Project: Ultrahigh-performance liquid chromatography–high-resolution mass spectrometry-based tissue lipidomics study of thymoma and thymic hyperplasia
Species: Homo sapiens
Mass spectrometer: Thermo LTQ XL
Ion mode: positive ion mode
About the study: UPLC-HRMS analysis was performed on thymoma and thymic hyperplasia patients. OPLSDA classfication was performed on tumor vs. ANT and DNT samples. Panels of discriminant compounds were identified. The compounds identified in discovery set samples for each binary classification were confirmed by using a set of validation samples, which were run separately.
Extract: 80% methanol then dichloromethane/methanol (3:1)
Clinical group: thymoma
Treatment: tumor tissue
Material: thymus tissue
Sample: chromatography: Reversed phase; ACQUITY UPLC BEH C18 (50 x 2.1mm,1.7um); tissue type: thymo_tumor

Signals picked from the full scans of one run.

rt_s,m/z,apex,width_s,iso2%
530,735.034,7.1e3,8,-
531,734.620,6.2e4,14,30
531,760.679,5.5e4,21,-
531,760.484,5.3e4,17,-
531,734.658,5.2e4,13,-
531,735.477,2.4e4,6,-
531,186.854,2.2e4,14,-
531,735.427,1.5e4,9,-
531,735.450,9.2e3,12,-
531,799.541,8.5e3,16,-
532,734.527,6.2e4,9,-
532,876.549,2.0e4,25,-
532,760.785,1.7e4,4,-
532,759.065,1.6e4,5,-
532,824.612,1.5e4,21,-
532,166.130,1.4e4,11,-
532,760.267,1.3e4,20,-
532,761.233,1.2e4,6,-
532,734.362,1.1e4,10,-
532,818.567,1.1e4,13,-
532,761.094,1.1e4,11,-
532,186.982,1.0e4,14,-
532,1162.842,1.0e4,10,-
532,734.278,9.8e3,14,-
532,735.056,9.5e3,11,-
532,1149.845,7.9e3,8,-
532,198.698,7.7e3,14,-
532,281.326,6.1e3,15,-
532,190.806,5.7e3,6,-
533,760.642,8.6e4,19,14
533,734.517,6.5e4,10,-
533,734.630,6.0e4,14,11
533,761.515,4.4e4,13,-
533,760.475,4.3e4,18,-
533,738.578,3.2e4,13,-
533,735.520,3.0e4,15,-
533,760.429,2.9e4,22,-
533,734.710,2.1e4,10,-
533,734.425,2.0e4,16,-
533,760.819,1.9e4,9,-
533,198.682,1.8e4,18,-
533,779.575,6.6e3,16,-
533,847.636,6.5e3,14,-
534,763.608,3.3e4,10,-
534,760.246,1.1e4,18,-
534,198.676,1.0e4,7,-
534,776.538,8.6e3,12,-
534,800.601,8.3e3,10,-
535,761.679,2.5e4,20,-
535,794.731,1.8e4,13,-
535,734.452,1.8e4,7,-
535,760.903,1.8e4,17,-
535,169.020,1.3e4,12,-
535,760.996,1.2e4,14,-
535,761.184,1.0e4,6,-
535,760.129,7.0e3,7,-
535,764.033,6.1e3,9,-
536,764.592,6.5e4,16,-
536,761.540,5.7e4,14,-
536,769.552,5.6e4,16,-
536,760.500,5.3e4,20,-
536,190.148,5.3e4,22,-
536,760.466,4.6e4,13,-
536,760.717,4.5e4,14,-
536,760.458,4.3e4,14,-
536,735.610,3.8e4,14,-
536,783.568,2.8e4,21,-
536,190.399,2.3e4,23,-
536,761.191,1.8e4,10,-
536,168.909,1.7e4,12,-
536,760.258,1.6e4,4,-
536,761.120,1.5e4,9,-
536,760.227,1.3e4,19,-
536,760.899,1.3e4,12,-
536,761.147,1.2e4,12,-
536,1163.352,1.1e4,13,-
536,796.064,1.1e4,4,-
536,848.554,1.1e4,31,-
536,760.207,1.0e4,12,-
536,761.057,9.7e3,12,-
536,761.245,9.6e3,15,-
536,536.164,7.6e3,18,-
536,524.461,6.9e3,26,-
537,760.890,2.7e4,16,-
537,734.498,2.1e4,6,-
537,198.687,2.0e4,27,-
537,768.565,1.9e4,8,-
537,760.310,1.4e4,17,-
537,760.156,1.3e4,6,-
537,760.950,1.2e4,7,-
537,761.202,1.0e4,12,-
537,198.679,9.5e3,14,-
537,762.779,9.1e3,13,-
538,273.493,3.0e4,17,-
538,760.350,2.2e4,12,-
538,760.928,2.0e4,17,-
538,190.273,1.9e4,15,-
538,761.428,1.8e4,13,-
538,760.841,1.7e4,17,-
538,761.008,1.4e4,8,-
538,761.834,1.2e4,9,-
538,760.215,1.1e4,9,-
538,760.960,1.1e4,18,-
538,761.047,9.6e3,17,-
538,196.880,8.1e3,5,-
538,761.130,7.4e3,10,-
538,760.811,2.2e4,12,-
538,761.484,2.1e4,16,-
538,761.745,1.8e4,17,-
538,761.733,1.8e4,12,-
538,760.287,1.6e4,16,-
538,759.583,1.2e4,12,-
538,762.519,1.2e4,12,-
538,762.764,1.0e4,10,-
538,190.649,7.9e3,13,-
538,762.936,6.1e3,9,-
539,811.563,3.0e4,6,-
539,760.382,2.3e4,18,-
539,198.689,2.3e4,14,-
539,760.802,2.1e4,19,-
539,760.328,1.6e4,17,-
539,810.440,1.6e4,18,-
539,761.355,1.2e4,23,-
539,1175.853,1.0e4,13,-
539,241.483,9.5e3,4,-
539,762.470,9.2e3,8,-
539,761.250,7.7e3,5,-
540,760.664,5.0e4,21,-
540,760.697,4.5e4,16,-
540,820.616,3.6e4,17,-
540,760.321,1.8e4,18,-
540,760.341,1.8e4,18,-
540,760.276,1.6e4,18,-
540,810.430,1.4e4,13,-
540,564.533,1.3e4,13,-
540,760.137,1.2e4,10,-
540,771.573,1.2e4,12,-
540,821.071,1.1e4,11,-
540,763.077,9.0e3,7,-
540,196.382,8.8e3,14,-
540,174.466,8.5e3,13,-
540,762.958,7.9e3,11,-
540,320.974,5.6e3,4,-
541,782.564,5.2e4,24,-
541,760.491,4.7e4,21,27
541,761.528,2.8e4,15,-
541,764.606,2.2e4,13,-
541,198.693,2.0e4,8,-
541,761.461,1.7e4,13,-
541,760.366,1.7e4,17,-
541,760.939,1.3e4,16,-
541,761.765,1.2e4,16,-
541,798.538,1.1e4,25,-
541,811.721,1.1e4,9,-
541,315.408,9.0e3,8,-
541,174.578,8.9e3,8,-
541,766.712,8.5e3,21,-
541,190.802,7.2e3,10,-
542,734.542,5.2e4,6,-
542,196.795,4.0e4,4,-
542,735.595,2.5e4,5,-
542,760.298,2.0e4,12,-
542,760.860,2.0e4,18,-
542,794.748,1.8e4,6,-
542,760.875,1.7e4,15,-
542,198.695,1.6e4,6,-
542,770.554,1.5e4,17,-
542,965.931,1.3e4,10,-
542,761.160,1.3e4,11,-
542,810.309,1.3e4,11,-
542,760.277,1.2e4,8,-
542,618.195,1.2e4,8,-
542,735.610,1.2e4,7,-
542,888.642,1.2e4,20,-
542,877.552,1.1e4,13,-
542,760.079,9.1e3,12,-
542,196.370,9.1e3,14,-
542,754.532,8.7e3,24,-
542,769.569,7.3e3,8,-
543,786.567,5.1e4,5,-
543,283.741,3.5e4,25,-
543,839.621,3.2e4,15,-
543,762.558,3.0e4,7,-
543,202.652,2.8e4,17,-
543,196.251,1.7e4,14,-
543,797.083,1.6e4,12,-
543,241.484,9.1e3,8,-
543,820.634,8.7e3,6,-
543,890.650,7.9e3,11,-
543,196.715,7.3e3,8,-
543,198.673,6.3e3,8,-
544,761.636,4.2e4,16,-
544,789.542,6.2e3,16,-
544,241.486,6.0e3,4,-
545,196.798,3.9e4,19,-
545,810.685,2.6e4,14,-
545,760.881,1.3e4,6,-
545,810.411,1.3e4,7,-
545,760.947,8.4e3,9,-
545,761.063,8.4e3,8,-
545,809.598,7.7e3,13,-
545,760.976,5.9e3,6,-
546,783.635,4.1e4,14,-
546,761.495,1.7e4,9,-
546,706.573,1.6e4,14,-
546,810.420,1.4e4,17,-
546,202.903,1.3e4,17,-
546,810.393,9.6e3,7,-
546,760.524,5.9e4,5,-
546,810.672,4.7e4,13,17
546,810.532,4.2e4,5,-
546,810.502,3.0e4,13,-
546,810.706,2.9e4,12,-
546,198.684,2.1e4,7,-
546,786.699,1.6e4,20,-
546,810.768,1.4e4,6,-
546,926.565,1.1e4,19,-
546,758.626,1.1e4,9,-
546,811.740,9.9e3,8,-
546,811.453,8.4e3,5,-
546,810.369,8.4e3,9,-
546,724.525,6.1e3,12,-
546,742.538,5.7e3,12,-
547,634.538,7.2e4,16,8
547,811.639,5.9e4,14,-
547,786.531,2.3e4,5,-
547,786.517,1.7e4,12,-
547,760.342,1.5e4,5,-
547,810.464,1.4e4,8,-
547,811.521,1.4e4,6,-
547,738.542,1.2e4,14,-
547,877.553,8.6e3,8,-
547,813.285,7.1e3,7,-
547,199.618,5.7e3,13,-
547,256.175,5.6e3,18,-
548,832.578,2.5e4,20,-
548,810.746,1.3e4,7,-
548,618.193,9.7e3,11,-
548,965.925,8.7e3,10,-
548,193.359,6.9e3,16,-
549,760.623,8.8e4,9,-
549,786.626,8.6e4,17,-
549,797.621,7.1e4,15,-
549,786.564,6.2e4,7,-
549,787.643,2.8e4,12,-
549,196.802,2.5e4,4,-
549,757.622,1.9e4,15,-
549,787.554,1.7e4,12,-
549,788.573,7.3e3,18,-
550,196.800,2.8e4,11,-
550,787.704,7.3e3,6,-
551,810.784,9.5e3,10,-
551,786.714,9.2e3,4,-
552,786.411,9.5e3,7,-
552,785.585,7.4e3,9,-
552,826.629,5.9e3,12,-
553,760.558,6.8e4,7,-
553,810.569,5.7e4,7,-
553,932.618,5.0e4,16,16
553,732.588,1.5e4,18,-
553,798.624,1.4e4,18,-
553,788.541,1.0e4,24,-
553,788.582,9.0e3,5,-
554,750.542,7.3e4,14,-
554,783.607,1.5e4,12,-
554,608.522,1.4e4,11,-
554,810.771,9.5e3,6,-
554,787.508,7.4e3,5,-
554,786.848,7.0e3,15,-
554,734.540,6.8e3,8,-
554,787.444,5.7e3,9,-
555,811.644,2.5e4,8,-
555,761.626,2.4e4,5,-
555,813.633,1.7e4,7,-
556,196.798,1.6e4,5,-
556,789.545,9.1e3,16,-
556,808.618,8.1e3,16,-
557,782.604,2.8e4,12,-
557,751.545,2.8e4,13,-
557,786.456,1.1e4,20,-
557,786.566,6.1e4,11,-
557,872.648,9.3e3,17,-
558,906.602,2.7e4,14,14
558,662.569,1.9e4,11,-
558,776.557,1.2e4,20,-
559,863.631,2.7e4,22,-
560,583.586,2.9e4,10,-
560,144.101,7.1e3,13,-
560,746.568,6.5e3,17,-
561,708.509,2.2e4,26,-
562,862.628,5.8e4,23,-
562,113.107,3.7e4,17,-
562,726.541,2.8e4,12,15
562,538.527,1.9e4,12,-
562,104.106,8.6e3,13,-
562,834.594,5.7e3,19,-
563,760.524,6.4e3,5,-
566,786.448,1.8e4,12,-
566,787.694,1.2e4,10,-
566,812.646,1.1e4,30,-
566,786.268,6.0e3,16,-
566,787.841,5.8e3,10,-
567,786.669,4.6e4,16,13
567,812.658,8.4e3,15,-
567,786.338,8.0e3,10,-
567,786.850,7.8e3,20,-
567,787.758,7.3e3,8,-
567,786.313,6.4e3,17,-
568,786.640,7.4e4,11,-
568,808.578,4.0e4,17,-
568,692.521,2.4e4,13,-
568,786.355,1.0e4,8,-
568,786.364,9.2e3,16,-
568,786.288,7.4e3,17,-
568,786.236,6.8e3,9,-
569,786.650,4.4e4,27,13
569,786.543,3.6e4,21,24
569,786.537,3.5e4,7,25
569,787.519,1.5e4,15,-
569,903.568,1.1e4,16,-
569,537.533,8.6e3,11,-
569,797.586,8.4e3,16,-
569,756.552,7.5e3,19,-
569,786.966,7.1e3,9,-
570,786.496,2.8e4,10,-
570,786.711,2.2e4,17,-
570,786.480,1.9e4,16,-
570,787.530,1.7e4,19,-
570,786.463,1.5e4,14,-
570,196.777,8.7e3,14,-
570,970.552,8.6e3,11,-
570,786.274,7.9e3,8,-
570,942.557,6.2e3,18,-
570,788.671,6.2e3,16,-
570,1036.544,5.6e3,14,-
571,786.330,8.0e3,10,-
571,786.991,5.9e3,9,-
571,787.014,5.8e3,5,-
572,787.635,4.9e4,16,-
572,787.682,1.8e4,13,-
572,787.725,9.4e3,11,-
572,788.723,8.1e3,13,-
572,786.305,6.7e3,9,-
572,786.248,6.0e3,13,-
573,787.578,5.4e4,17,-
573,102.091,3.9e4,36,-
573,196.652,2.2e4,22,-
573,902.565,2.0e4,18,-
573,196.804,1.7e4,9,-
573,786.379,1.0e4,14,-
573,196.903,1.0e4,24,-
573,874.570,9.8e3,15,-
573,693.523,9.7e3,11,-
573,786.344,9.6e3,16,-
573,786.296,7.9e3,12,-
573,786.865,7.2e3,15,-
573,786.229,6.9e3,10,-
573,786.321,6.7e3,14,-
573,798.088,6.2e3,10,-
573,786.891,6.1e3,11,-
574,738.541,1.4e4,14,-
574,788.635,1.4e4,11,-
574,787.499,1.1e4,20,-
574,824.551,7.3e3,16,-
574,429.308,7.2e3,14,-
574,786.193,6.8e3,10,-
575,786.504,2.5e4,16,-
575,611.609,1.0e4,13,-
575,750.588,7.8e3,17,-
575,718.517,6.1e3,10,-
575,785.601,5.9e3,21,-
576,786.678,2.8e4,23,-
576,786.701,2.4e4,15,-
576,586.525,9.1e3,26,-
577,196.799,1.5e4,6,-
577,786.754,1.2e4,25,-
577,681.481,1.0e4,9,-
577,824.612,1.7e4,22,-
577,760.559,6.2e3,5,-
577,760.615,6.0e3,15,-
578,809.649,4.0e4,19,17
578,196.802,2.0e4,18,-
578,769.523,1.3e4,4,-
578,786.444,1.1e4,7,-
578,794.733,8.5e3,8,-
578,812.650,8.3e3,6,-
578,786.821,6.9e3,7,-
579,768.532,3.9e4,6,-
579,198.689,1.4e4,10,-
579,769.505,1.1e4,15,-
579,577.481,1.0e4,17,-
579,577.493,8.3e3,15,-
579,618.208,6.5e3,8,-
580,786.638,5.3e4,6,-
580,787.569,3.4e4,6,-
580,768.485,1.8e4,5,-
580,768.631,1.2e4,7,-
581,768.519,5.7e4,9,12
581,198.687,1.5e4,22,-
581,627.521,1.2e4,11,-
